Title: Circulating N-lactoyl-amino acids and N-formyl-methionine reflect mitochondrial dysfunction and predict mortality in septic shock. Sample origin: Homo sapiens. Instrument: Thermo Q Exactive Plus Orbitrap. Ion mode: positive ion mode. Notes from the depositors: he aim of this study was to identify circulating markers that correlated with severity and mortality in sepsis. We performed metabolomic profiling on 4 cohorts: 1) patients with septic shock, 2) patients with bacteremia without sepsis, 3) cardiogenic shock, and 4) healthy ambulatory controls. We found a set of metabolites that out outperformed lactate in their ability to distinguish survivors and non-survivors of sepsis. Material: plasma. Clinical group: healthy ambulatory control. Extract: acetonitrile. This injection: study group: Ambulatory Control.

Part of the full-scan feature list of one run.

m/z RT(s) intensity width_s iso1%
225.207 412 3.9e4 13 -
203.066 412 3.7e4 7 -
355.011 412 3.6e4 24 -
239.106 412 3.5e4 12 -
177.087 413 7.3e5 16 7
473.149 413 2.8e5 6 -
124.087 413 2.0e5 101 -
90.055 413 1.4e5 29 -
357.207 413 1.2e5 7 -
390.982 413 9.7e4 13 -
328.198 413 9.1e4 7 -
375.187 413 6.5e4 5 -
182.081 413 6.5e4 15 -
370.999 413 6.0e4 17 -
198.037 413 5.8e4 11 -
351.187 413 4.6e4 5 -
154.061 413 4.6e4 37 -
103.050 413 4.4e4 39 -
214.032 413 4.3e4 71 -
112.039 413 4.2e4 10 -
290.269 413 3.7e4 24 -
375.008 415 4.8e5 16 14
114.091 415 4.6e5 66 -
317.056 415 3.3e5 278 -
176.103 415 2.0e5 17 -
135.096 415 1.7e5 29 -
357.233 415 1.1e5 6 -
419.177 415 1.0e5 11 -
146.081 415 5.2e4 155 -
727.029 415 4.9e4 11 -
227.064 415 4.9e4 12 -
673.116 415 4.7e4 12 -
161.038 415 4.6e4 10 -
108.056 415 4.1e4 74 -
348.070 415 4.1e4 12 -
435.029 415 3.6e4 12 -
106.050 415 3.3e4 13 -
257.074 416 4.6e5 10 9
359.043 416 4.2e5 24 10
342.188 416 3.9e5 7 -
80.049 416 3.9e5 74 -
114.066 416 2.7e5 75 -
381.025 416 1.7e5 41 -
396.990 416 1.7e5 14 -
430.161 416 7.5e4 65 -
171.076 416 7.4e4 26 -
109.060 416 7.4e4 29 -
144.066 416 7.3e4 28 -
450.158 416 6.9e4 6 -
146.118 416 6.9e4 26 -
457.010 416 6.4e4 12 -
522.203 416 6.1e4 7 -
478.992 416 5.8e4 11 -
711.063 416 5.6e4 12 -
172.172 416 5.4e4 18 -
412.964 416 4.8e4 12 -
386.124 416 4.4e4 65 -
271.090 416 4.0e4 12 -
289.071 416 3.8e4 66 -
227.043 416 3.7e4 11 -
447.165 416 3.7e4 5 -
436.983 416 3.6e4 10 -
295.150 417 7.8e5 10 12
300.167 417 1.4e5 9 -
527.158 417 1.1e5 9 -
211.069 417 9.5e4 15 -
336.008 417 9.2e4 10 -
129.102 417 8.9e4 11 -
320.034 417 8.9e4 15 -
232.140 417 8.2e4 6 -
403.007 417 6.3e4 47 -
273.049 417 5.9e4 10 -
543.132 417 5.7e4 5 -
511.163 417 4.1e4 7 -
317.132 417 3.3e4 6 -
323.152 418 6.9e4 7 -
339.126 418 4.0e4 5 -
353.141 419 2.0e5 11 -
331.147 419 1.9e5 13 -
347.121 419 1.0e5 10 -
239.139 419 8.6e4 8 -
157.074 419 7.0e4 32 -
199.069 419 5.4e4 18 -
332.193 421 6.2e4 6 -
146.980 421 5.0e4 297 -
288.087 421 3.5e4 68 -
255.047 421 3.4e4 14 -
359.031 421 3.2e4 39 -
247.140 422 1.3e5 9 -
219.134 422 5.2e4 9 -
309.165 423 7.4e5 11 13
297.175 423 2.4e5 13 -
291.155 423 1.2e5 13 -
314.182 423 1.0e5 11 -
84.081 423 7.2e4 22 -
119.082 425 6.9e4 37 -
111.075 425 6.8e4 33 -
255.134 425 4.7e4 8 -
248.151 425 4.4e4 8 -
218.109 425 4.4e4 6 -
